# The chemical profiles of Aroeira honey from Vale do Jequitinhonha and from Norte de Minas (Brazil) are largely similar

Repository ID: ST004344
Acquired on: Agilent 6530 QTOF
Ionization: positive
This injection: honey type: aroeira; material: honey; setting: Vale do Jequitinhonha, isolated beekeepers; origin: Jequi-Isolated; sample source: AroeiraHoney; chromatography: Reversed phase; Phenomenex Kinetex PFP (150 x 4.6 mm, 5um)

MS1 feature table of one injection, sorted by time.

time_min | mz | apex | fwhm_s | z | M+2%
1.18 | 252.831 | 1.6e3 | 3 | - | -
1.18 | 508.827 | 1.1e3 | 2 | - | -
1.19 | 165.902 | 2.0e3 | 5 | - | -
1.19 | 241.945 | 1.7e3 | 6 | - | -
1.19 | 187.874 | 1.2e3 | 3 | - | -
1.19 | 124.039 | 1.0e3 | 3 | - | -
1.19 | 263.239 | 8.9e2 | 7 | - | -
1.21 | 129.054 | 1.3e3 | 5 | - | -
1.22 | 203.053 | 3.0e3 | 35 | - | -
1.22 | 371.315 | 1.6e3 | 4 | - | -
1.22 | 250.088 | 1.6e3 | 5 | - | -
1.22 | 273.187 | 1.3e3 | 4 | - | -
1.22 | 115.040 | 1.2e3 | 5 | - | -
1.24 | 127.039 | 2.4e3 | 6 | - | -
1.24 | 544.422 | 1.0e3 | 7 | - | -
1.24 | 441.805 | 9.6e2 | 5 | - | -
1.25 | 118.086 | 2.5e3 | 54 | - | -
1.26 | 392.288 | 1.6e3 | 7 | - | -
1.27 | 419.315 | 1.8e3 | 15 | - | -
1.28 | 124.043 | 1.2e3 | 6 | - | -
1.29 | 279.160 | 2.9e3 | 25 | - | -
1.29 | 113.060 | 1.5e3 | 4 | - | -
1.29 | 129.055 | 1.4e3 | 33 | - | -
1.29 | 329.172 | 1.2e3 | 6 | - | -
1.29 | 271.205 | 1.0e3 | 36 | - | -
1.29 | 163.039 | 9.5e2 | 7 | - | -
1.29 | 104.106 | 9.2e2 | 5 | - | -
1.29 | 303.147 | 8.9e2 | 3 | - | -
1.29 | 121.099 | 1.1e3 | 5 | - | -
1.29 | 142.906 | 1.1e3 | 5 | - | -
1.29 | 271.263 | 1.0e3 | 6 | - | -
1.29 | 137.132 | 9.8e2 | 6 | - | -
1.30 | 235.169 | 1.1e3 | 4 | - | -
1.31 | 105.034 | 1.6e3 | 24 | - | -
1.31 | 166.959 | 1.5e3 | 8 | - | -
1.31 | 924.014 | 1.4e3 | 27 | - | -
1.31 | 151.028 | 1.2e3 | 9 | - | -
1.31 | 213.185 | 1.1e3 | 5 | - | -
1.32 | 161.096 | 9.0e2 | 9 | - | -
1.33 | 127.073 | 1.0e3 | 13 | - | -
1.34 | 110.071 | 2.1e3 | 28 | - | -
1.34 | 135.080 | 1.0e3 | 10 | - | -
1.35 | 250.087 | 1.9e3 | 11 | - | -
1.35 | 133.064 | 1.8e3 | 10 | - | -
1.35 | 115.040 | 1.1e3 | 9 | - | -
1.35 | 240.944 | 2.1e3 | 13 | - | -
1.35 | 110.009 | 1.6e3 | 10 | - | -
1.35 | 198.931 | 1.0e3 | 8 | - | -
1.35 | 255.175 | 9.7e2 | 7 | - | -
1.36 | 331.320 | 1.6e3 | 22 | - | -
1.36 | 372.318 | 9.3e2 | 8 | - | -
1.39 | 371.319 | 1.9e3 | 8 | - | -
1.39 | 241.943 | 1.8e3 | 8 | - | -
1.40 | 166.959 | 1.4e3 | 11 | - | -
1.40 | 353.301 | 1.0e3 | 4 | - | -
1.40 | 141.002 | 1.1e3 | 15 | - | -
1.41 | 144.102 | 1.2e3 | 10 | - | -
1.41 | 219.048 | 1.0e3 | 8 | - | -
1.41 | 132.004 | 9.2e2 | 28 | - | -
1.42 | 150.113 | 9.9e2 | 4 | - | -
1.43 | 392.288 | 1.8e3 | 33 | - | -
1.44 | 109.943 | 2.2e3 | 3 | - | -
1.44 | 125.928 | 1.6e3 | 3 | - | -
1.45 | 161.060 | 3.6e3 | 37 | - | -
1.45 | 122.966 | 2.4e3 | 5 | - | -
1.45 | 329.171 | 2.0e3 | 7 | - | -
1.45 | 315.156 | 1.4e3 | 9 | - | -
1.45 | 255.269 | 1.2e3 | 6 | - | -
1.45 | 221.118 | 9.4e2 | 7 | - | -
1.45 | 163.039 | 9.3e2 | 4 | - | -
1.46 | 297.240 | 1.8e3 | 5 | - | -
1.46 | 371.316 | 1.6e3 | 16 | - | -
1.46 | 123.116 | 1.0e3 | 10 | - | -
1.47 | 273.184 | 2.0e3 | 27 | - | -
1.47 | 111.045 | 1.9e3 | 34 | - | -
1.47 | 107.085 | 9.8e2 | 15 | - | -
1.47 | 141.005 | 9.5e2 | 4 | - | -
1.48 | 124.960 | 1.0e3 | 3 | - | -
1.48 | 161.095 | 9.0e2 | 11 | - | -
1.49 | 152.979 | 1.6e3 | 27 | - | -
1.49 | 216.125 | 1.1e3 | 6 | - | -
1.49 | 123.044 | 1.0e3 | 4 | - | -
1.50 | 273.220 | 1.1e3 | 19 | - | -
1.51 | 124.896 | 1.1e3 | 4 | - | -
1.51 | 121.099 | 9.9e2 | 4 | - | -
1.53 | 157.010 | 9.5e2 | 15 | - | -
1.54 | 166.961 | 1.5e3 | 3 | - | -
1.54 | 325.270 | 9.9e2 | 18 | - | -
1.55 | 109.029 | 2.6e3 | 8 | - | -
1.55 | 170.993 | 9.2e2 | 2 | - | -
1.56 | 140.958 | 2.1e3 | 4 | - | -
1.56 | 234.149 | 1.3e3 | 22 | - | -
1.56 | 271.208 | 9.6e2 | 3 | - | -
1.56 | 114.066 | 9.5e2 | 13 | - | -
1.58 | 353.305 | 9.0e2 | 7 | - | -
1.59 | 122.947 | 1.1e3 | 6 | - | -
1.60 | 244.944 | 1.4e3 | 6 | - | -
1.61 | 122.096 | 3.0e3 | 3 | - | -
1.61 | 109.944 | 1.7e3 | 4 | - | -
1.61 | 297.241 | 1.2e3 | 11 | - | -
1.62 | 271.263 | 9.2e2 | 15 | - | -
1.64 | 166.959 | 2.1e3 | 6 | - | -
1.64 | 121.097 | 1.1e3 | 4 | - | -
1.66 | 419.314 | 1.6e3 | 21 | - | -
1.66 | 110.009 | 1.1e3 | 16 | - | -
1.66 | 127.074 | 1.1e3 | 5 | - | -
1.67 | 419.318 | 1.6e3 | 41 | - | -
1.67 | 116.933 | 1.2e3 | 5 | - | -
1.68 | 285.222 | 1.0e3 | 4 | - | -
1.70 | 152.057 | 1.1e3 | 9 | - | -
1.70 | 193.929 | 1.1e3 | 8 | - | -
1.73 | 207.032 | 9.8e2 | 7 | - | -
1.73 | 106.973 | 1.2e3 | 5 | - | -
1.73 | 126.968 | 9.7e2 | 5 | - | -
1.73 | 124.963 | 9.5e2 | 6 | - | -
1.73 | 165.903 | 9.1e2 | 12 | - | -
1.75 | 124.040 | 9.3e2 | 8 | - | -
1.76 | 109.944 | 1.9e3 | 3 | - | -
1.76 | 125.928 | 1.5e3 | 3 | - | -
1.76 | 219.047 | 1.0e3 | 11 | - | -
1.77 | 122.097 | 3.3e3 | 3 | - | -
1.78 | 151.029 | 1.5e3 | 6 | - | -
1.78 | 141.002 | 1.1e3 | 18 | - | -
1.78 | 227.236 | 9.4e2 | 4 | - | -
1.78 | 122.033 | 9.0e2 | 3 | - | -
1.78 | 110.975 | 1.3e3 | 11 | - | -
1.78 | 255.268 | 1.2e3 | 2 | - | -
1.79 | 109.102 | 1.7e3 | 6 | - | -
1.79 | 161.096 | 9.5e2 | 4 | - | -
1.79 | 271.208 | 8.9e2 | 7 | - | -
1.80 | 924.015 | 1.5e3 | 17 | - | -
1.80 | 111.044 | 1.4e3 | 8 | - | -
1.80 | 110.010 | 1.0e3 | 4 | - | -
1.81 | 216.943 | 9.4e2 | 8 | - | -
1.82 | 279.159 | 2.6e3 | 22 | - | -
1.82 | 141.005 | 1.0e3 | 4 | - | -
1.82 | 325.270 | 9.4e2 | 8 | - | -
1.83 | 371.320 | 1.2e3 | 6 | - | -
1.83 | 127.073 | 1.1e3 | 10 | - | -
1.83 | 240.943 | 2.5e3 | 54 | - | -
1.84 | 124.960 | 9.2e2 | 6 | - | -
1.85 | 241.944 | 2.5e3 | 30 | - | -
1.85 | 157.009 | 1.1e3 | 12 | - | -
1.86 | 371.316 | 1.4e3 | 24 | - | -
1.86 | 263.237 | 1.2e3 | 15 | - | -
1.86 | 175.920 | 1.1e3 | 6 | - | -
1.86 | 207.031 | 9.9e2 | 6 | - | -
1.87 | 154.974 | 1.2e3 | 2 | - | -
1.87 | 422.331 | 9.7e2 | 12 | - | -
1.89 | 167.034 | 3.0e3 | 16 | - | -
1.89 | 109.944 | 1.5e3 | 4 | - | -
1.89 | 125.928 | 1.3e3 | 3 | - | -
1.89 | 317.111 | 1.3e3 | 5 | - | -
1.90 | 329.174 | 2.3e3 | 8 | 1 | -
1.90 | 273.184 | 2.0e3 | 5 | - | -
1.90 | 315.157 | 2.0e3 | 6 | - | -
1.90 | 104.009 | 1.6e3 | 5 | - | -
1.90 | 129.055 | 1.3e3 | 13 | - | -
1.90 | 255.268 | 1.2e3 | 7 | - | -
1.90 | 245.077 | 1.1e3 | 4 | - | -
1.90 | 121.099 | 1.0e3 | 3 | - | -
1.90 | 163.038 | 9.4e2 | 4 | - | -
1.90 | 223.097 | 8.9e2 | 3 | - | -
1.91 | 297.240 | 2.2e3 | 7 | 1 | -
1.91 | 105.033 | 1.4e3 | 11 | - | -
1.91 | 113.061 | 1.3e3 | 4 | - | -
1.91 | 221.119 | 1.0e3 | 4 | - | -
1.91 | 107.085 | 9.2e2 | 5 | - | -
1.91 | 317.116 | 8.9e2 | 6 | - | -
1.92 | 213.184 | 1.0e3 | 19 | - | -
1.92 | 287.236 | 8.9e2 | 7 | - | -
1.93 | 234.148 | 1.4e3 | 9 | - | -
1.93 | 135.081 | 1.0e3 | 9 | - | -
1.93 | 152.058 | 9.0e2 | 3 | - | -
1.94 | 271.260 | 1.1e3 | 6 | - | -
1.94 | 353.302 | 1.3e3 | 34 | - | -
1.94 | 142.906 | 1.2e3 | 21 | - | -
1.95 | 133.066 | 1.4e3 | 7 | - | -
1.95 | 156.922 | 9.2e2 | 4 | - | -
1.96 | 331.321 | 1.3e3 | 4 | - | -
1.96 | 313.181 | 9.0e2 | 9 | - | -
1.97 | 382.148 | 1.0e3 | 8 | - | -
1.97 | 273.220 | 9.3e2 | 14 | - | -
1.98 | 141.002 | 1.3e3 | 16 | - | -
1.98 | 123.048 | 9.0e2 | 5 | - | -
1.99 | 392.287 | 1.8e3 | 8 | - | -
2.02 | 113.060 | 9.9e2 | 4 | - | -
2.04 | 193.929 | 1.1e3 | 16 | - | -
2.04 | 234.151 | 9.7e2 | 4 | - | -
2.04 | 397.328 | 9.0e2 | 3 | - | -
2.05 | 234.146 | 1.1e3 | 8 | - | -
2.05 | 114.066 | 8.9e2 | 5 | - | -
2.05 | 241.944 | 2.1e3 | 30 | - | -
2.07 | 109.029 | 3.0e3 | 10 | - | -
2.07 | 122.951 | 1.5e3 | 4 | - | -
2.07 | 148.954 | 1.0e3 | 5 | - | -
2.07 | 120.908 | 8.9e2 | 16 | - | -
2.08 | 121.954 | 1.7e3 | 4 | - | -
2.08 | 143.018 | 1.0e3 | 3 | - | -
2.08 | 155.020 | 9.8e2 | 5 | - | -
2.09 | 234.935 | 2.8e3 | 3 | - | -
2.09 | 173.935 | 2.6e3 | 3 | - | -
2.09 | 393.297 | 2.3e3 | 45 | - | -
2.09 | 249.045 | 2.2e3 | 6 | - | -
2.09 | 129.021 | 2.0e3 | 2 | - | -
2.09 | 244.942 | 1.8e3 | 57 | - | -
2.09 | 143.970 | 1.8e3 | 5 | - | -
2.09 | 104.941 | 1.7e3 | 4 | - | -
2.09 | 429.240 | 1.6e3 | 4 | - | -
2.09 | 113.009 | 1.6e3 | 5 | - | -
2.09 | 162.906 | 1.4e3 | 4 | - | -
2.09 | 174.968 | 1.4e3 | 3 | - | -
2.09 | 154.968 | 1.3e3 | 3 | - | -
2.09 | 156.959 | 1.2e3 | 4 | - | -
2.09 | 126.967 | 1.1e3 | 10 | - | -
2.09 | 130.946 | 9.6e2 | 4 | - | -
2.09 | 103.975 | 9.4e2 | 4 | - | -
2.09 | 186.040 | 9.0e2 | 4 | - | -
2.09 | 215.957 | 8.9e2 | 3 | - | -
2.10 | 181.904 | 3.0e3 | 3 | - | -
2.10 | 214.916 | 3.0e3 | 3 | - | -
2.10 | 161.980 | 2.7e3 | 5 | - | -
2.10 | 168.896 | 2.4e3 | 3 | - | -
2.10 | 110.975 | 1.8e3 | 7 | - | -
2.10 | 129.003 | 1.7e3 | 4 | - | -
2.10 | 110.959 | 1.5e3 | 4 | - | -
2.10 | 102.973 | 1.2e3 | 5 | - | -
2.10 | 118.962 | 1.2e3 | 5 | - | -
2.10 | 249.048 | 1.2e3 | 5 | - | -
2.10 | 347.134 | 1.2e3 | 3 | - | -
2.10 | 441.299 | 1.1e3 | 6 | - | -
2.10 | 174.994 | 1.1e3 | 11 | - | -
2.10 | 192.937 | 1.1e3 | 5 | - | -
2.10 | 200.938 | 1.0e3 | 3 | - | -
2.10 | 139.974 | 1.0e3 | 2 | - | -
2.10 | 100.956 | 2.7e3 | 8 | - | -
2.10 | 116.995 | 1.7e3 | 5 | - | -
2.10 | 180.902 | 1.6e3 | 4 | - | -
2.10 | 192.934 | 1.5e3 | 5 | - | -
2.10 | 114.970 | 1.5e3 | 4 | - | -
2.10 | 145.013 | 1.3e3 | 4 | - | -
2.10 | 164.973 | 1.3e3 | 4 | - | -
2.10 | 180.879 | 1.2e3 | 4 | - | -
2.10 | 176.964 | 9.9e2 | 5 | - | -
2.10 | 164.902 | 9.1e2 | 4 | - | -
2.11 | 172.874 | 2.0e3 | 5 | - | -
2.11 | 179.903 | 1.3e3 | 4 | - | -
2.11 | 194.929 | 1.2e3 | 5 | - | -
2.11 | 166.896 | 1.2e3 | 4 | - | -
2.11 | 174.871 | 8.8e2 | 3 | - | -
2.13 | 134.942 | 1.3e3 | 23 | - | -
2.13 | 154.907 | 9.2e2 | 11 | - | -
2.13 | 103.945 | 8.9e2 | 7 | - | -
2.14 | 138.964 | 3.6e3 | 6 | - | -
2.14 | 422.325 | 9.6e2 | 15 | - | -
2.15 | 112.955 | 1.5e3 | 18 | - | -
2.15 | 331.321 | 9.9e2 | 9 | - | -
2.15 | 127.038 | 9.8e2 | 4 | - | -
2.15 | 127.072 | 8.9e2 | 6 | - | -
2.16 | 167.033 | 2.0e3 | 10 | - | -
2.16 | 140.956 | 2.1e3 | 28 | - | -
2.16 | 371.318 | 1.3e3 | 7 | - | -
2.16 | 193.931 | 1.1e3 | 6 | - | -
2.16 | 234.150 | 1.1e3 | 8 | - | -
2.17 | 118.086 | 2.0e3 | 5 | - | -
2.17 | 250.087 | 1.3e3 | 4 | - | -
2.18 | 122.053 | 1.5e3 | 7 | - | -
2.18 | 175.920 | 1.0e3 | 5 | - | -
2.19 | 109.944 | 2.3e3 | 3 | - | -
2.19 | 125.927 | 1.2e3 | 3 | - | -
2.19 | 382.148 | 1.1e3 | 6 | - | -
2.19 | 121.099 | 1.0e3 | 8 | - | -
2.19 | 341.265 | 9.6e2 | 21 | - | -
2.19 | 151.030 | 9.2e2 | 6 | - | -
2.20 | 315.158 | 3.2e3 | 2 | - | -
2.20 | 124.039 | 1.6e3 | 2 | - | -
2.20 | 105.069 | 1.2e3 | 3 | - | -
2.20 | 353.304 | 1.1e3 | 7 | - | -
2.20 | 245.080 | 1.1e3 | 4 | - | -
2.21 | 297.240 | 3.3e3 | 3 | 1 | -
2.21 | 329.172 | 2.4e3 | 3 | - | -
2.21 | 274.142 | 1.4e3 | 4 | - | -
2.21 | 255.269 | 1.3e3 | 3 | - | -
2.21 | 145.123 | 9.7e2 | 5 | - | -
2.21 | 135.080 | 8.9e2 | 8 | - | -
2.21 | 943.988 | 1.7e3 | 3 | - | -
2.21 | 319.116 | 1.2e3 | 3 | - | -
2.21 | 313.214 | 1.1e3 | 7 | - | -
2.22 | 345.147 | 2.0e3 | 7 | - | -
2.22 | 331.131 | 1.4e3 | 6 | - | -
2.23 | 441.188 | 1.1e3 | 6 | - | -
2.24 | 336.844 | 3.4e3 | 3 | - | -
2.24 | 190.911 | 2.0e3 | 3 | - | -
2.24 | 258.899 | 1.9e3 | 3 | - | -
2.24 | 326.815 | 1.1e3 | 3 | - | -
2.25 | 212.852 | 3.2e3 | 4 | - | -
2.25 | 282.816 | 2.1e3 | 3 | - | -
2.25 | 292.847 | 2.0e3 | 2 | - | -
2.25 | 272.978 | 1.3e3 | 4 | - | -
2.25 | 116.891 | 1.0e3 | 3 | - | -
2.26 | 369.277 | 1.7e3 | 5 | - | -
2.27 | 565.346 | 1.1e3 | 5 | - | -
2.27 | 202.070 | 2.6e3 | 4 | - | -
2.27 | 457.272 | 2.2e3 | 7 | - | -
2.27 | 122.097 | 2.0e3 | 9 | - | -
2.27 | 400.168 | 1.1e3 | 7 | - | -
2.27 | 394.042 | 1.1e3 | 3 | - | -
2.28 | 144.066 | 2.2e3 | 5 | - | -
2.28 | 142.905 | 9.3e2 | 2 | - | -
2.29 | 168.077 | 2.4e3 | 6 | - | -
2.29 | 315.058 | 1.7e3 | 3 | - | -
2.29 | 246.097 | 1.3e3 | 4 | - | -
2.30 | 288.109 | 2.9e3 | 4 | - | -
2.30 | 194.094 | 1.1e3 | 5 | - | -
2.30 | 154.974 | 9.4e2 | 6 | - | -
2.30 | 378.067 | 9.1e2 | 5 | - | -
2.31 | 220.109 | 3.5e3 | 5 | - | -
2.31 | 340.113 | 3.5e3 | 4 | - | -
2.31 | 138.964 | 2.8e3 | 6 | - | -
2.31 | 254.113 | 1.8e3 | 5 | 1 | -
2.31 | 241.084 | 1.5e3 | 3 | - | -
2.32 | 386.166 | 2.3e3 | 4 | - | -
2.32 | 272.122 | 1.8e3 | 3 | - | -
2.32 | 120.953 | 1.8e3 | 7 | - | -
2.32 | 166.960 | 1.7e3 | 5 | - | -
2.32 | 218.104 | 1.6e3 | 4 | - | -
2.32 | 244.941 | 1.5e3 | 10 | - | -
2.32 | 266.123 | 1.4e3 | 4 | - | -
2.32 | 337.173 | 1.4e3 | 8 | - | -
2.32 | 264.102 | 1.3e3 | 5 | - | -
2.32 | 133.926 | 1.2e3 | 6 | - | -
2.32 | 234.091 | 1.1e3 | 3 | - | -
2.32 | 353.300 | 1.1e3 | 4 | - | -
2.32 | 152.980 | 9.8e2 | 7 | - | -
2.32 | 204.087 | 9.7e2 | 5 | - | -
2.32 | 248.113 | 9.5e2 | 4 | - | -
2.32 | 189.092 | 8.9e2 | 4 | - | -
2.32 | 312.128 | 2.4e3 | 3 | - | -
2.32 | 170.084 | 1.9e3 | 5 | - | -
2.32 | 152.071 | 1.6e3 | 6 | - | -
2.32 | 329.174 | 1.6e3 | 4 | - | -
2.32 | 236.112 | 1.6e3 | 4 | - | -
2.32 | 234.149 | 1.0e3 | 4 | - | -
2.33 | 118.920 | 3.0e3 | 7 | - | -
2.33 | 125.034 | 1.8e3 | 7 | - | -
2.33 | 104.009 | 1.5e3 | 7 | - | -
2.33 | 134.893 | 1.1e3 | 6 | - | -
2.34 | 140.955 | 1.6e3 | 5 | - | -
2.34 | 113.964 | 1.5e3 | 7 | - | -
2.34 | 414.270 | 1.5e3 | 8 | - | -
2.34 | 152.903 | 1.2e3 | 6 | - | -
2.34 | 382.148 | 1.0e3 | 6 | - | -
2.35 | 131.930 | 3.3e3 | 6 | - | -
2.35 | 118.086 | 2.0e3 | 7 | - | -
2.35 | 146.081 | 1.9e3 | 7 | - | -
2.35 | 100.932 | 1.5e3 | 9 | - | -
2.35 | 141.003 | 1.3e3 | 6 | - | -
2.35 | 124.086 | 1.3e3 | 8 | - | -
2.35 | 441.802 | 9.6e2 | 6 | - | -
2.36 | 301.017 | 1.9e3 | 4 | - | -
2.36 | 393.298 | 1.7e3 | 7 | - | -
2.36 | 122.059 | 1.3e3 | 7 | - | -
2.36 | 390.188 | 1.1e3 | 3 | - | -
2.36 | 144.101 | 9.5e2 | 5 | - | -
2.37 | 391.284 | 1.6e3 | 10 | - | -
2.37 | 404.094 | 1.3e3 | 5 | - | -
2.37 | 180.973 | 1.2e3 | 4 | - | -
2.37 | 249.045 | 1.2e3 | 3 | - | -
2.37 | 356.155 | 1.1e3 | 6 | - | -
2.37 | 366.140 | 1.0e3 | 4 | - | -
2.37 | 229.119 | 2.9e3 | 4 | - | -
2.37 | 316.994 | 2.1e3 | 5 | - | -
2.37 | 239.120 | 1.7e3 | 2 | - | -
2.37 | 218.102 | 1.6e3 | 4 | - | -
2.37 | 368.155 | 1.5e3 | 6 | - | -
2.37 | 144.979 | 1.3e3 | 4 | - | -
2.37 | 254.994 | 1.2e3 | 3 | - | -
2.37 | 388.120 | 1.2e3 | 4 | - | -
2.37 | 149.055 | 1.2e3 | 6 | - | -
2.37 | 158.078 | 9.8e2 | 3 | - | -
2.38 | 348.127 | 3.3e3 | 5 | 1 | -
2.38 | 437.056 | 2.9e3 | 3 | - | -
2.38 | 279.042 | 2.4e3 | 3 | - | -
2.38 | 274.089 | 1.6e3 | 3 | - | -
2.38 | 248.117 | 1.5e3 | 3 | - | -
2.38 | 239.015 | 1.4e3 | 3 | - | -
2.38 | 282.150 | 1.4e3 | 7 | - | -
2.38 | 189.016 | 1.2e3 | 3 | - | -
2.38 | 351.210 | 1.0e3 | 3 | - | -
2.38 | 442.189 | 8.9e2 | 3 | - | -
2.39 | 272.964 | 3.4e3 | 5 | - | -
2.39 | 497.056 | 3.1e3 | 3 | - | -
2.39 | 508.163 | 2.8e3 | 3 | - | -
2.39 | 174.077 | 2.5e3 | 4 | - | -
2.39 | 290.123 | 2.5e3 | 4 | - | -
2.39 | 126.948 | 2.3e3 | 3 | - | -
2.39 | 101.007 | 2.1e3 | 8 | - | -
2.39 | 126.970 | 2.1e3 | 4 | - | -
2.39 | 202.107 | 1.9e3 | 4 | - | -
2.39 | 428.210 | 1.9e3 | 2 | - | -
